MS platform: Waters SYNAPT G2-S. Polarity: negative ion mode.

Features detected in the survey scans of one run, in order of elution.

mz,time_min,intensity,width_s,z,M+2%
338.053,1.44,1.3e3,7,1,-
663.133,1.44,1.0e3,5,-,-
532.039,1.44,8.4e2,4,-,-
100.076,1.44,6.5e2,16,-,-
283.092,1.44,4.6e2,11,-,-
131.035,1.44,3.0e2,5,-,-
432.986,1.45,5.1e3,4,-,-
200.093,1.45,3.4e3,3,-,-
493.084,1.45,3.3e3,3,-,-
170.046,1.45,3.0e3,5,-,-
108.045,1.45,2.0e3,5,-,-
210.039,1.45,1.3e3,5,-,-
267.066,1.45,1.1e3,3,-,-
188.092,1.45,9.4e2,6,-,-
343.104,1.45,8.8e2,5,-,-
515.066,1.45,5.4e2,4,-,-
307.103,1.45,5.2e2,15,-,-
230.067,1.45,5.1e2,16,-,-
179.056,1.45,4.7e2,8,-,-
340.068,1.47,4.1e3,5,-,-
205.072,1.47,3.5e3,7,-,-
344.099,1.47,3.3e3,6,-,-
296.080,1.47,2.8e3,4,1,-
232.029,1.47,2.7e3,7,-,-
246.007,1.47,2.4e3,9,-,-
141.056,1.47,2.2e3,5,-,-
290.087,1.47,2.1e3,6,-,-
250.039,1.47,1.8e3,5,-,-
241.083,1.47,1.8e3,5,-,-
126.056,1.47,1.8e3,6,-,-
398.147,1.47,1.5e3,5,-,-
172.098,1.47,1.5e3,7,-,-
259.093,1.47,1.4e3,7,-,-
429.127,1.47,1.3e3,4,-,-
327.131,1.47,1.2e3,5,-,-
345.141,1.47,1.1e3,4,-,-
185.045,1.47,9.3e2,6,-,-
363.092,1.47,7.9e2,8,-,-
342.085,1.47,7.6e2,6,-,-
469.546,1.47,6.9e2,10,2,-
341.109,1.47,6.6e2,17,-,-
188.056,1.47,6.3e2,9,-,-
323.087,1.47,4.3e2,7,-,-
174.077,1.50,5.5e3,5,-,-
313.057,1.50,3.0e3,5,-,-
286.094,1.50,2.1e3,4,-,-
383.120,1.50,2.0e3,5,-,-
409.125,1.50,1.5e3,4,-,-
387.094,1.50,1.5e3,6,-,-
123.008,1.50,1.5e3,5,-,-
353.110,1.50,7.3e2,6,-,-
341.147,1.50,6.7e2,10,-,-
452.087,1.50,6.4e2,8,-,-
215.055,1.50,3.0e2,9,-,-
485.093,1.52,4.1e3,3,1,-
277.999,1.52,3.7e3,6,1,-
519.100,1.52,3.0e3,5,-,-
245.060,1.52,2.0e3,5,-,-
501.066,1.52,1.9e3,7,-,-
206.060,1.52,1.7e3,3,-,-
276.108,1.52,1.5e3,5,-,-
548.105,1.52,1.3e3,3,-,-
723.111,1.52,1.1e3,4,-,-
440.084,1.52,9.5e2,9,1,-
341.088,1.52,8.8e2,7,-,-
477.088,1.52,6.5e2,6,-,-
317.049,1.52,4.5e2,10,-,-
274.987,1.52,3.5e2,18,-,-
265.093,1.53,5.3e3,11,1,-
213.088,1.53,4.3e3,4,-,-
219.077,1.53,2.1e3,4,-,-
145.098,1.53,1.8e3,3,-,-
397.009,1.53,1.8e3,3,-,-
330.076,1.53,1.8e3,4,-,-
248.023,1.53,1.4e3,4,-,-
241.046,1.53,1.2e3,10,-,-
261.055,1.53,1.1e3,4,-,-
183.023,1.53,9.4e2,4,-,-
470.093,1.53,9.0e2,5,-,-
262.003,1.53,7.3e2,5,-,-
669.100,1.53,6.3e2,5,-,-
660.178,1.53,5.1e2,5,-,-
394.077,1.53,4.6e2,9,-,-
299.126,1.53,3.8e2,7,-,-
297.120,1.55,4.5e3,4,-,-
120.012,1.55,4.5e3,3,-,-
205.036,1.55,4.3e3,4,-,-
203.997,1.55,4.0e3,4,-,-
305.047,1.55,3.6e3,4,-,-
135.045,1.55,2.7e3,6,-,-
454.194,1.55,2.6e3,5,1,-
171.066,1.55,1.8e3,5,-,-
269.079,1.55,1.6e3,3,-,-
266.035,1.55,1.6e3,7,-,-
251.114,1.55,1.5e3,5,-,-
224.963,1.55,1.2e3,5,-,-
413.120,1.55,1.2e3,3,-,-
208.989,1.55,1.0e3,5,-,-
200.986,1.55,9.3e2,7,-,-
203.056,1.55,8.3e2,4,-,-
598.250,1.55,7.8e2,7,-,-
300.120,1.55,6.7e2,8,-,-
590.076,1.55,6.1e2,4,-,-
274.130,1.55,4.4e2,10,-,-
147.012,1.55,3.3e2,4,-,-
467.094,1.55,3.1e2,10,-,-
162.023,1.57,4.0e3,6,1,-
389.110,1.57,2.0e3,4,-,-
172.061,1.57,1.8e3,13,-,-
191.055,1.57,1.1e3,4,-,-
145.051,1.57,1.0e3,13,-,-
331.097,1.57,1.0e3,6,-,-
287.090,1.57,8.2e2,6,-,-
192.981,1.57,7.6e2,6,-,-
276.018,1.57,7.1e2,4,-,-
230.997,1.57,4.2e2,7,-,-
279.072,1.57,4.1e2,13,-,-
220.976,1.59,3.8e3,5,-,-
275.023,1.59,2.1e3,4,-,-
540.244,1.59,2.0e3,4,-,-
283.043,1.59,2.0e3,3,-,-
271.990,1.59,1.9e3,7,-,-
177.010,1.59,1.6e3,4,-,-
354.084,1.59,1.1e3,6,-,-
128.071,1.59,7.5e2,12,-,-
141.019,1.59,6.9e2,4,-,-
610.096,1.59,6.7e2,7,-,-
310.123,1.59,5.3e2,5,-,-
249.098,1.59,4.3e2,7,-,-
252.055,1.60,5.4e3,3,-,-
234.992,1.60,2.5e3,7,-,-
359.062,1.60,1.8e3,4,-,-
243.050,1.60,1.0e3,9,-,-
329.099,1.60,7.7e2,7,-,-
368.100,1.60,7.3e2,8,-,-
160.061,1.62,4.2e3,5,-,-
244.083,1.62,4.1e3,4,-,-
158.081,1.62,2.6e3,6,-,-
184.061,1.62,2.6e3,4,-,-
116.071,1.62,1.8e3,4,-,-
260.078,1.62,1.6e3,8,-,-
178.053,1.62,1.4e3,4,-,-
418.129,1.62,1.3e3,7,-,-
323.098,1.62,6.4e2,10,-,-
306.119,1.62,5.5e2,9,-,-
267.074,1.64,4.5e3,7,-,-
211.072,1.64,4.2e3,6,-,-
360.094,1.64,2.5e3,4,-,-
232.082,1.64,2.3e3,9,-,-
452.084,1.64,2.0e3,5,1,-
239.067,1.64,1.5e3,8,-,-
272.992,1.64,1.3e3,27,-,-
497.115,1.64,9.9e2,7,-,-
311.124,1.64,9.5e2,3,-,-
327.069,1.64,9.0e2,7,-,-
435.107,1.64,8.3e2,7,-,-
179.056,1.64,6.9e2,6,-,-
285.110,1.64,4.9e2,7,-,-
233.066,1.64,3.7e2,7,-,-
139.040,1.65,4.4e3,5,-,-
250.075,1.65,3.7e3,5,-,-
291.018,1.65,2.9e3,8,-,-
302.082,1.65,2.1e3,4,-,-
335.098,1.65,1.7e3,5,-,-
121.029,1.65,1.7e3,11,-,-
339.071,1.65,1.6e3,5,-,-
413.166,1.65,1.3e3,6,-,-
200.056,1.65,1.3e3,8,-,-
213.088,1.65,1.2e3,8,-,-
485.152,1.65,1.2e3,6,-,-
183.077,1.65,1.0e3,10,-,-
242.068,1.65,8.8e2,8,-,-
247.082,1.65,5.7e2,14,-,-
281.124,1.68,4.9e3,5,-,-
347.099,1.68,4.7e3,10,-,-
273.062,1.68,3.9e3,8,-,-
213.040,1.68,2.3e3,4,-,-
388.089,1.68,2.2e3,7,-,-
582.254,1.68,1.9e3,6,-,-
329.051,1.68,1.8e3,5,-,-
353.110,1.68,1.7e3,5,-,-
369.044,1.68,1.3e3,7,-,-
435.078,1.68,1.3e3,9,-,-
145.014,1.68,1.1e3,14,-,-
275.071,1.68,9.1e2,7,-,-
209.031,1.68,4.4e2,6,-,-
137.024,1.70,5.2e3,5,-,-
239.056,1.70,3.2e3,3,-,-
148.040,1.70,2.1e3,3,-,-
641.075,1.70,2.1e3,4,-,-
288.019,1.70,2.0e3,7,-,-
254.982,1.70,1.2e3,7,-,-
356.064,1.70,6.1e2,11,-,-
173.986,1.70,5.0e2,9,-,-
409.045,1.72,5.1e3,3,-,-
419.121,1.72,4.9e3,6,-,-
191.056,1.72,4.8e3,6,-,-
248.971,1.72,3.2e3,3,-,-
293.088,1.72,3.0e3,7,-,-
491.106,1.72,2.9e3,4,-,-
